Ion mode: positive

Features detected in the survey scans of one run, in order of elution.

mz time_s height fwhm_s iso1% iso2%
169.982 394 2.4e1 5 - -
1463.037 394 6.1e0 5 - -
141.000 394 5.1e0 3 - -
117.956 395 9.1e0 8 - -
155.978 395 6.1e0 3 - -
139.990 396 1.3e1 4 - -
100.510 397 2.2e1 11 - -
568.317 397 4.1e0 4 - -
113.014 398 6.2e0 4 - -
158.007 399 1.5e1 5 - -
282.907 400 3.0e0 5 - -
115.966 401 2.2e1 18 - -
114.972 401 1.0e1 7 - -
113.017 401 5.1e0 4 - -
110.019 403 2.5e1 27 - -
158.006 404 1.7e1 4 - -
111.523 405 9.1e0 6 - -
112.515 405 7.1e0 4 - -
184.988 406 1.5e1 6 - -
140.988 406 5.1e0 5 - -
139.984 407 1.4e1 4 - -
140.963 408 6.1e0 4 - -
130.013 409 8.1e0 12 - -
331.086 409 5.1e0 4 - -
111.984 409 2.4e1 17 - -
117.927 409 4.1e0 5 - -
114.971 410 1.3e1 4 - -
169.982 412 2.3e1 3 - -
102.033 412 4.1e0 5 - -
241.889 413 1.6e1 4 - -
139.989 414 1.7e1 5 - -
100.509 414 1.1e1 3 - -
1461.244 414 9.1e0 3 - -
112.517 414 9.1e0 4 - -
143.958 414 1.6e1 3 - -
140.998 414 6.1e0 5 - -
236.932 414 5.1e0 3 - -
182.985 415 2.1e1 7 - -
112.017 415 3.9e1 56 - -
201.011 416 1.1e1 6 - -
114.970 416 7.1e0 5 - -
130.007 416 1.0e1 10 - -
111.982 417 2.3e1 4 - -
113.017 417 9.1e0 4 - -
100.511 418 1.6e1 9 - -
117.958 418 9.1e0 4 - -
599.313 419 2.8e1 3 - -
156.967 419 1.4e1 6 - -
102.090 419 9.7e0 5 - -
258.884 419 8.6e0 2 - -
102.010 419 5.1e0 9 - -
169.982 420 2.2e1 7 - -
356.100 420 6.1e0 5 - -
111.522 420 1.1e1 13 - -
171.993 421 1.6e1 4 - -
112.965 421 1.2e1 6 - -
143.958 421 1.3e1 5 - -
334.080 421 4.1e0 3 - -
714.063 422 2.8e1 5 - -
430.003 422 2.1e1 5 - -
115.966 423 1.9e1 8 - -
558.182 423 5.1e0 6 - -
159.960 423 1.5e1 4 - -
839.236 424 1.4e1 4 - -
169.977 424 2.0e1 3 - -
115.963 425 1.7e1 8 - -
100.017 426 5.1e0 4 - -
112.515 427 8.1e0 5 - -
549.136 427 6.1e0 5 - -
155.106 427 4.1e0 3 - -
257.192 427 3.0e1 4 - -
301.080 427 1.8e1 5 - -
386.160 427 1.6e1 4 - -
822.363 427 3.0e0 5 - -
367.189 428 2.3e1 4 - -
159.116 428 2.0e1 6 - -
708.367 428 1.5e1 4 - -
594.290 428 1.3e1 3 - -
149.133 428 4.3e1 6 - -
714.392 428 3.3e1 3 - -
387.147 428 1.9e1 3 - -
235.175 428 1.9e1 5 - -
135.113 428 1.4e1 5 - -
362.137 428 1.0e1 4 - -
107.083 428 8.1e0 3 - -
325.106 428 6.1e0 3 - -
360.283 429 3.6e1 4 - -
154.999 429 2.1e1 5 - -
706.368 429 8.1e0 4 - -
114.977 429 7.8e0 4 - -
307.091 429 4.7e1 7 - -
267.071 429 3.1e1 5 - -
308.085 429 9.1e0 5 - -
140.970 430 7.1e0 5 - -
1097.464 430 3.0e0 4 - -
163.042 430 1.1e1 5 - -
135.122 430 7.9e0 4 - -
187.959 430 5.1e0 4 - -
111.520 431 1.3e1 6 - -
199.998 431 5.1e0 5 - -
